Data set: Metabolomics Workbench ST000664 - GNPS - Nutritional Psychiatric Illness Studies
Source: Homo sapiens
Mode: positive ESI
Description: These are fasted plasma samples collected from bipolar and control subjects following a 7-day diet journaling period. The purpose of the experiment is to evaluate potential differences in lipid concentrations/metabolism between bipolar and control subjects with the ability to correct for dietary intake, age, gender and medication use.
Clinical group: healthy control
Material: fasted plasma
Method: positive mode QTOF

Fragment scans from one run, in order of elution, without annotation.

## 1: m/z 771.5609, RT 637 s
pico 771.561 intens. 999
pico 403.211 intens. 20
pico 369.350 intens. 196
pico 361.206 intens. 18
pico 343.194 intens. 573
pico 259.243 intens. 23
pico 184.076 intens. 18
pico 161.133 intens. 30
pico 147.117 intens. 21

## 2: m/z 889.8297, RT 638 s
pico 871.866 intens. 953
pico 604.537 intens. 358
pico 603.528 intens. 432
pico 602.521 intens. 753
pico 601.521 intens. 286
pico 592.537 intens. 744
pico 591.533 intens. 399
pico 590.520 intens. 999
pico 589.519 intens. 471
pico 577.510 intens. 324

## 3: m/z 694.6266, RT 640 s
pico 694.623 intens. 177
pico 579.533 intens. 999
pico 407.255 intens. 20
pico 373.364 intens. 57
pico 372.361 intens. 229
pico 371.358 intens. 299
pico 370.356 intens. 201
pico 369.350 intens. 46

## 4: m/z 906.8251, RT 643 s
pico 906.829 intens. 999
pico 633.568 intens. 32
pico 609.566 intens. 46
pico 608.563 intens. 56
pico 607.550 intens. 114
pico 606.544 intens. 127
pico 605.540 intens. 114
pico 604.533 intens. 75
pico 603.526 intens. 42
pico 577.508 intens. 24

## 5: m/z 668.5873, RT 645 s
pico 371.359 intens. 745
pico 370.356 intens. 999
pico 369.353 intens. 433
pico 244.214 intens. 20
pico 161.132 intens. 31
pico 147.117 intens. 27

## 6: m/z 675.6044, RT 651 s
pico 675.607 intens. 999
pico 640.631 intens. 140
pico 640.608 intens. 48
pico 549.473 intens. 31
pico 399.321 intens. 55
pico 387.332 intens. 27
pico 387.316 intens. 33
pico 369.351 intens. 237
pico 360.350 intens. 44
pico 184.077 intens. 24

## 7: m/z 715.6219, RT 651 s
pico 715.614 intens. 577
pico 698.587 intens. 80
pico 442.338 intens. 61
pico 370.354 intens. 999
pico 369.352 intens. 794
pico 259.241 intens. 49
pico 244.216 intens. 35
pico 190.185 intens. 29
pico 179.176 intens. 41
pico 147.117 intens. 55

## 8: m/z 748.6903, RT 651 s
pico 748.689 intens. 999
pico 380.217 intens. 68
pico 379.231 intens. 58
pico 370.351 intens. 224
pico 369.354 intens. 160
pico 369.341 intens. 67
pico 320.197 intens. 106
pico 319.203 intens. 76
pico 319.187 intens. 45
pico 100.113 intens. 576

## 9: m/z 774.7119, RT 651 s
pico 774.713 intens. 999
pico 756.782 intens. 26
pico 715.451 intens. 20
pico 370.357 intens. 37
pico 369.356 intens. 44
pico 346.209 intens. 64
pico 345.210 intens. 119
pico 233.237 intens. 22
pico 184.071 intens. 58
pico 100.113 intens. 302

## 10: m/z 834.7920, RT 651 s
pico 834.786 intens. 999
pico 817.765 intens. 88
pico 774.577 intens. 216
pico 577.517 intens. 258
pico 575.502 intens. 191
pico 563.539 intens. 249
pico 561.523 intens. 875
pico 537.524 intens. 464
pico 535.508 intens. 472
pico 184.074 intens. 71

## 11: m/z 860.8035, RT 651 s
pico 860.796 intens. 999
pico 843.773 intens. 208
pico 603.538 intens. 63
pico 601.520 intens. 121
pico 589.552 intens. 98
pico 587.540 intens. 445
pico 579.535 intens. 68
pico 575.501 intens. 118
pico 563.540 intens. 620
pico 561.523 intens. 435

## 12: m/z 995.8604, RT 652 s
pico 995.867 intens. 999
pico 978.826 intens. 28
pico 959.772 intens. 25
pico 951.775 intens. 14
pico 936.707 intens. 15
pico 935.815 intens. 30
pico 910.879 intens. 19
pico 910.791 intens. 471
pico 884.792 intens. 19
pico 59.064 intens. 27

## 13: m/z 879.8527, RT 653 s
pico 876.994 intens. 37
pico 862.793 intens. 45
pico 606.553 intens. 999
pico 605.550 intens. 537
pico 580.537 intens. 879
pico 579.534 intens. 529
pico 578.522 intens. 911
pico 577.520 intens. 544
pico 552.506 intens. 49
pico 551.503 intens. 26

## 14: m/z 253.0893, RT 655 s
pico 253.092 intens. 90
pico 195.037 intens. 999
pico 193.003 intens. 21
pico 152.989 intens. 27
pico 134.979 intens. 64
pico 116.968 intens. 772
pico 114.952 intens. 31
pico 88.937 intens. 27
pico 59.063 intens. 415

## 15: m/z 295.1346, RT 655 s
pico 295.134 intens. 44
pico 237.084 intens. 999
pico 196.039 intens. 20
pico 195.036 intens. 968
pico 152.991 intens. 23
pico 134.980 intens. 70
pico 116.968 intens. 550

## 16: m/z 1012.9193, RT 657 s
pico 1012.904 intens. 999
pico 995.942 intens. 48
pico 995.806 intens. 36
pico 693.653 intens. 40
pico 691.580 intens. 50
pico 673.530 intens. 59
pico 667.611 intens. 177
pico 665.604 intens. 39
pico 369.346 intens. 102
pico 100.114 intens. 32

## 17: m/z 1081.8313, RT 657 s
pico 1081.828 intens. 722
pico 1064.913 intens. 234
pico 1064.737 intens. 117
pico 1021.949 intens. 200
pico 1004.749 intens. 114
pico 736.633 intens. 352
pico 370.361 intens. 516
pico 369.366 intens. 120
pico 369.343 intens. 235
pico 195.035 intens. 999

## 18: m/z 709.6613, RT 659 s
pico 709.662 intens. 999
pico 701.412 intens. 23
pico 700.926 intens. 56
pico 649.578 intens. 47
pico 594.545 intens. 21
pico 594.500 intens. 34
pico 369.365 intens. 30
pico 369.348 intens. 98
pico 161.132 intens. 25
pico 59.063 intens. 304

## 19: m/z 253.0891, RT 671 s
pico 253.089 intens. 133
pico 195.036 intens. 999
pico 193.003 intens. 26
pico 152.989 intens. 34
pico 134.979 intens. 59
pico 116.968 intens. 772
pico 114.952 intens. 30
pico 88.937 intens. 33
pico 59.063 intens. 384

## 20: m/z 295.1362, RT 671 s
pico 295.137 intens. 44
pico 237.084 intens. 999
pico 196.039 intens. 24
pico 195.036 intens. 948
pico 152.990 intens. 26
pico 134.979 intens. 60
pico 116.968 intens. 530

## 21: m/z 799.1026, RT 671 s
pico 799.101 intens. 172
pico 605.076 intens. 309
pico 587.062 intens. 45
pico 411.047 intens. 999
pico 393.035 intens. 37
pico 217.018 intens. 651

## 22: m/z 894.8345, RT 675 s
pico 894.839 intens. 999
pico 663.622 intens. 28
pico 649.618 intens. 144
pico 635.600 intens. 108
pico 621.583 intens. 177
pico 607.568 intens. 46
pico 593.547 intens. 72
pico 537.497 intens. 27
pico 523.477 intens. 43
pico 509.458 intens. 62

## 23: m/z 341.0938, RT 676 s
pico 324.201 intens. 164
pico 259.066 intens. 999
pico 247.045 intens. 143
pico 229.036 intens. 166
pico 228.091 intens. 171
pico 222.004 intens. 127
pico 171.053 intens. 119
pico 153.087 intens. 112
pico 152.059 intens. 112
pico 146.063 intens. 110

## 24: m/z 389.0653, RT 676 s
pico 389.066 intens. 67
pico 371.054 intens. 227
pico 195.036 intens. 999
pico 152.990 intens. 21
pico 134.979 intens. 43
pico 116.968 intens. 277

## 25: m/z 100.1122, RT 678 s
pico 100.114 intens. 534
pico 83.087 intens. 790
pico 55.057 intens. 999
pico 53.042 intens. 39

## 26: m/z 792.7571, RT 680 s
pico 775.732 intens. 999
pico 603.539 intens. 339
pico 603.521 intens. 179
pico 549.500 intens. 171
pico 521.461 intens. 164
pico 493.414 intens. 242
pico 493.390 intens. 484
pico 447.492 intens. 500
pico 369.355 intens. 192
pico 184.076 intens. 177

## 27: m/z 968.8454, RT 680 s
pico 951.929 intens. 110
pico 951.870 intens. 539
pico 951.812 intens. 96
pico 671.629 intens. 999
pico 671.584 intens. 733
pico 669.603 intens. 685
pico 669.552 intens. 88
pico 647.610 intens. 80
pico 623.590 intens. 110
pico 599.497 intens. 137

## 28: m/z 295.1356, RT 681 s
pico 295.139 intens. 38
pico 237.084 intens. 999
pico 196.040 intens. 28
pico 195.036 intens. 999
pico 152.989 intens. 28
pico 134.979 intens. 66
pico 116.969 intens. 580

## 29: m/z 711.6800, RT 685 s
pico 694.492 intens. 180
pico 651.849 intens. 381
pico 614.494 intens. 169
pico 550.467 intens. 240
pico 452.881 intens. 145
pico 412.348 intens. 173
pico 370.356 intens. 197
pico 369.359 intens. 532
pico 195.039 intens. 238
pico 59.063 intens. 999

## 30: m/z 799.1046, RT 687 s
pico 799.101 intens. 189
pico 605.073 intens. 308
pico 587.062 intens. 36
pico 411.047 intens. 999
pico 393.036 intens. 31
pico 217.018 intens. 577

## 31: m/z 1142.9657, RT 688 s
pico 1142.980 intens. 306
pico 1125.946 intens. 106
pico 445.370 intens. 273
pico 429.373 intens. 999

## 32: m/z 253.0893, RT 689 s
pico 253.089 intens. 101
pico 195.037 intens. 999
pico 193.004 intens. 22
pico 152.989 intens. 33
pico 134.979 intens. 66
pico 116.969 intens. 841
pico 114.953 intens. 34
pico 88.937 intens. 33
pico 59.063 intens. 447

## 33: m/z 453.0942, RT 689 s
pico 453.093 intens. 282
pico 259.064 intens. 999
pico 217.017 intens. 282

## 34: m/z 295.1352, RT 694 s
pico 295.137 intens. 40
pico 237.084 intens. 965
pico 196.040 intens. 33
pico 195.036 intens. 999
pico 152.989 intens. 27
pico 134.979 intens. 69
pico 116.968 intens. 573

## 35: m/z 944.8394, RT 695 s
pico 927.901 intens. 76
pico 927.868 intens. 168
pico 673.650 intens. 175
pico 671.632 intens. 748
pico 671.575 intens. 217
pico 647.633 intens. 890
pico 645.619 intens. 999
pico 603.533 intens. 68
pico 601.518 intens. 140
pico 369.355 intens. 70

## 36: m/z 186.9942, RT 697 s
pico 186.996 intens. 300
pico 170.092 intens. 33
pico 169.966 intens. 272
pico 169.086 intens. 46
pico 145.118 intens. 53
pico 127.955 intens. 197
pico 105.028 intens. 60
pico 104.993 intens. 999
pico 85.947 intens. 43
pico 54.940 intens. 32

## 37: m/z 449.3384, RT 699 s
pico 449.341 intens. 659
pico 387.077 intens. 132
pico 361.021 intens. 142
pico 293.008 intens. 166
pico 238.992 intens. 131
pico 197.044 intens. 126
pico 196.039 intens. 202
pico 195.035 intens. 398
pico 116.967 intens. 121
pico 59.063 intens. 999

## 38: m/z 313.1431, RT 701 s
pico 313.147 intens. 213
pico 296.193 intens. 88
pico 295.090 intens. 154
pico 269.037 intens. 192
pico 267.109 intens. 69
pico 226.987 intens. 74
pico 205.088 intens. 239
pico 149.024 intens. 999
pico 105.029 intens. 135
pico 91.055 intens. 814

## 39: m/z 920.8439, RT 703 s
pico 920.840 intens. 999
pico 647.636 intens. 46
pico 647.579 intens. 278
pico 623.578 intens. 644
pico 619.610 intens. 35
pico 601.530 intens. 34
pico 575.504 intens. 135
pico 535.472 intens. 57
pico 369.354 intens. 174
pico 367.340 intens. 51

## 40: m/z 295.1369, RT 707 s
pico 295.137 intens. 43
pico 237.083 intens. 999
pico 196.039 intens. 35
pico 195.036 intens. 994
pico 152.989 intens. 22
pico 134.978 intens. 70
pico 116.968 intens. 569

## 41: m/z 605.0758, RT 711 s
pico 605.076 intens. 107
pico 411.046 intens. 862
pico 217.018 intens. 999

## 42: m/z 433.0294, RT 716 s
pico 433.028 intens. 379
pico 372.946 intens. 98
pico 314.986 intens. 99
pico 239.090 intens. 253
pico 239.000 intens. 999
pico 238.085 intens. 108
pico 237.083 intens. 108
pico 217.017 intens. 141
pico 196.039 intens. 83
pico 195.036 intens. 247

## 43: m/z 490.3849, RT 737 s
pico 490.390 intens. 999
pico 455.332 intens. 233
pico 432.118 intens. 273
pico 296.140 intens. 219
pico 238.087 intens. 837
pico 237.082 intens. 735
pico 196.039 intens. 241
pico 195.036 intens. 478
pico 116.971 intens. 129
pico 100.113 intens. 672

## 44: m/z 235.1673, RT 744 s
pico 235.170 intens. 999
pico 218.111 intens. 76
pico 217.018 intens. 163
pico 193.021 intens. 232
pico 179.107 intens. 158
pico 157.001 intens. 103
pico 132.963 intens. 70
pico 128.968 intens. 48
pico 114.952 intens. 112
pico 98.975 intens. 54

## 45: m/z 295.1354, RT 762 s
pico 295.136 intens. 39
pico 237.084 intens. 999
pico 196.040 intens. 34
pico 195.036 intens. 997
pico 152.989 intens. 24
pico 134.979 intens. 66
pico 116.968 intens. 569

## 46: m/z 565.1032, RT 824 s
pico 371.053 intens. 999
pico 353.045 intens. 25
pico 329.007 intens. 114
pico 310.996 intens. 46
pico 268.950 intens. 27
pico 195.036 intens. 243
pico 116.968 intens. 30

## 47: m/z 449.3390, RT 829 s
pico 449.340 intens. 999
pico 387.086 intens. 75
pico 361.036 intens. 97
pico 329.012 intens. 54
pico 328.944 intens. 47
pico 238.999 intens. 68
pico 232.979 intens. 52
pico 197.041 intens. 74
pico 195.036 intens. 195
pico 59.063 intens. 695

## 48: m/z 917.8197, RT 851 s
pico 917.823 intens. 999
pico 882.555 intens. 20
pico 835.660 intens. 25
pico 832.579 intens. 35
pico 822.451 intens. 17
pico 773.504 intens. 10
pico 723.628 intens. 14
pico 723.494 intens. 21
pico 613.884 intens. 26
pico 59.063 intens. 55

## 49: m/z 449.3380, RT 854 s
pico 449.342 intens. 999
pico 387.089 intens. 74
pico 361.032 intens. 75
pico 293.005 intens. 61
pico 239.002 intens. 61
pico 232.983 intens. 52
pico 197.039 intens. 48
pico 196.039 intens. 40
pico 195.037 intens. 203
pico 59.063 intens. 720

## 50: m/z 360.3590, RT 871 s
pico 360.364 intens. 910
pico 343.123 intens. 113
pico 325.115 intens. 356
pico 289.093 intens. 109
pico 163.069 intens. 999
pico 145.049 intens. 559
pico 127.039 intens. 510
pico 119.084 intens. 121
pico 105.034 intens. 144
pico 85.030 intens. 231

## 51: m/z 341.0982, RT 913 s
pico 341.102 intens. 999
pico 281.046 intens. 16
pico 280.935 intens. 36
pico 259.064 intens. 392
pico 229.041 intens. 18
pico 217.016 intens. 29
pico 171.055 intens. 35
pico 165.068 intens. 18
pico 152.060 intens. 16
pico 59.062 intens. 16

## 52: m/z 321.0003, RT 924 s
pico 321.004 intens. 366
pico 262.982 intens. 154
pico 260.975 intens. 273
pico 239.000 intens. 999
pico 238.932 intens. 57
pico 217.028 intens. 61
pico 200.971 intens. 90
pico 157.028 intens. 214
pico 156.971 intens. 97
pico 97.993 intens. 65

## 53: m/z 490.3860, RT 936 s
pico 490.390 intens. 999
pico 455.344 intens. 196
pico 432.115 intens. 270
pico 296.140 intens. 186
pico 238.086 intens. 783
pico 237.083 intens. 853
pico 196.039 intens. 216
pico 195.037 intens. 622
pico 116.967 intens. 70
pico 100.113 intens. 530

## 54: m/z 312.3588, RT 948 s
pico 295.228 intens. 240
pico 295.192 intens. 999
pico 277.213 intens. 271
pico 239.134 intens. 124
pico 234.937 intens. 81
pico 227.039 intens. 135
pico 221.118 intens. 392
pico 195.038 intens. 195
pico 193.124 intens. 92
pico 118.088 intens. 139

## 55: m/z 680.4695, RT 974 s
pico 663.454 intens. 999
pico 607.390 intens. 324
pico 551.326 intens. 270
pico 495.266 intens. 233
pico 439.202 intens. 63

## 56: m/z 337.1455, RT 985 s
pico 337.141 intens. 381
pico 279.094 intens. 999
pico 277.028 intens. 205
pico 238.086 intens. 124
pico 237.082 intens. 105
pico 232.973 intens. 125
pico 216.950 intens. 154
pico 201.046 intens. 214
pico 195.037 intens. 158
pico 59.063 intens. 325

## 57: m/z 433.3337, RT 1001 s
pico 345.060 intens. 165
pico 314.987 intens. 156
pico 263.053 intens. 181
pico 239.089 intens. 255
pico 239.000 intens. 999
pico 238.087 intens. 142
pico 237.084 intens. 122
pico 217.018 intens. 124
pico 196.039 intens. 94
pico 195.036 intens. 248

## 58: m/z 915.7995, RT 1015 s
pico 915.811 intens. 999
pico 721.597 intens. 5
pico 721.561 intens. 26
pico 721.487 intens. 151
pico 253.090 intens. 27
pico 195.039 intens. 6
pico 59.063 intens. 57

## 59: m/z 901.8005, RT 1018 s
pico 884.784 intens. 159
pico 884.757 intens. 67
pico 816.701 intens. 49
pico 737.449 intens. 42
pico 604.538 intens. 475
pico 604.511 intens. 55
pico 603.533 intens. 259
pico 602.524 intens. 999
pico 601.518 intens. 440
pico 600.521 intens. 42

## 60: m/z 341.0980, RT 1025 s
pico 341.101 intens. 999
pico 314.092 intens. 17
pico 296.960 intens. 21
pico 281.050 intens. 24
pico 280.956 intens. 21
pico 259.065 intens. 365
pico 217.017 intens. 17
pico 171.056 intens. 39
pico 152.063 intens. 20
pico 59.063 intens. 18

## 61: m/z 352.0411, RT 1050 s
pico 352.043 intens. 172
pico 335.283 intens. 40
pico 311.015 intens. 118
pico 293.004 intens. 715
pico 292.021 intens. 85
pico 250.993 intens. 184
pico 232.983 intens. 999
pico 232.919 intens. 70
pico 148.889 intens. 277
pico 146.873 intens. 182

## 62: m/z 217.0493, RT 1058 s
pico 176.024 intens. 37
pico 158.012 intens. 814
pico 157.018 intens. 92
pico 130.909 intens. 35
pico 98.976 intens. 999
pico 97.992 intens. 34
pico 71.954 intens. 46
pico 54.988 intens. 45

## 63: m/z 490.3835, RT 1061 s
pico 490.388 intens. 793
pico 455.340 intens. 174
pico 430.001 intens. 128
pico 296.140 intens. 297
pico 295.135 intens. 184
pico 238.088 intens. 999
pico 237.083 intens. 947
pico 196.040 intens. 323
pico 195.037 intens. 654
pico 100.113 intens. 443

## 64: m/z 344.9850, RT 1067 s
pico 344.985 intens. 815
pico 328.080 intens. 93
pico 285.067 intens. 27
pico 262.981 intens. 999
pico 241.072 intens. 44
pico 225.008 intens. 56
pico 199.024 intens. 75
pico 181.015 intens. 261
pico 180.979 intens. 77
pico 104.993 intens. 226

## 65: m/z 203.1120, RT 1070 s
pico 203.109 intens. 316
pico 185.094 intens. 88
pico 167.083 intens. 114
pico 161.066 intens. 183
pico 143.056 intens. 919
pico 143.019 intens. 347
pico 119.019 intens. 75
pico 111.004 intens. 102
pico 101.009 intens. 964
pico 82.999 intens. 999

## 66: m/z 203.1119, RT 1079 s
pico 185.089 intens. 180
pico 167.080 intens. 99
pico 161.064 intens. 118
pico 143.056 intens. 829
pico 143.018 intens. 220
pico 125.070 intens. 84
pico 119.019 intens. 59
pico 111.005 intens. 142
pico 101.009 intens. 947
pico 82.999 intens. 999

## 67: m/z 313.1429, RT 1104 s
pico 313.147 intens. 599
pico 295.225 intens. 134
pico 288.926 intens. 79
pico 271.941 intens. 96
pico 270.916 intens. 119
pico 250.181 intens. 74
pico 205.084 intens. 284
pico 149.023 intens. 983
pico 121.030 intens. 77
pico 91.055 intens. 999

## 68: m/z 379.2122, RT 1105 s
pico 318.999 intens. 87
pico 275.014 intens. 73
pico 258.963 intens. 372
pico 257.001 intens. 118
pico 256.966 intens. 267
pico 232.963 intens. 75
pico 214.954 intens. 999
pico 196.944 intens. 113
pico 172.943 intens. 85
pico 154.933 intens. 99

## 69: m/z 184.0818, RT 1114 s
pico 184.084 intens. 210
pico 161.062 intens. 118
pico 143.055 intens. 428
pico 143.020 intens. 84
pico 142.970 intens. 87
pico 124.024 intens. 726
pico 119.017 intens. 63
pico 111.006 intens. 107
pico 101.009 intens. 772
pico 82.999 intens. 999

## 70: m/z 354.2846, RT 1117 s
pico 354.282 intens. 999
pico 294.014 intens. 345
pico 293.018 intens. 78
pico 293.002 intens. 100
pico 233.987 intens. 314
pico 232.981 intens. 400
pico 175.133 intens. 296
pico 148.890 intens. 130
pico 146.872 intens. 142
pico 103.075 intens. 403

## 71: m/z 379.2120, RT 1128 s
pico 319.001 intens. 97
pico 275.012 intens. 78
pico 258.962 intens. 347
pico 257.000 intens. 134
pico 256.965 intens. 230
pico 232.965 intens. 75
pico 214.954 intens. 999
pico 196.943 intens. 115
pico 172.943 intens. 73
pico 154.933 intens. 96
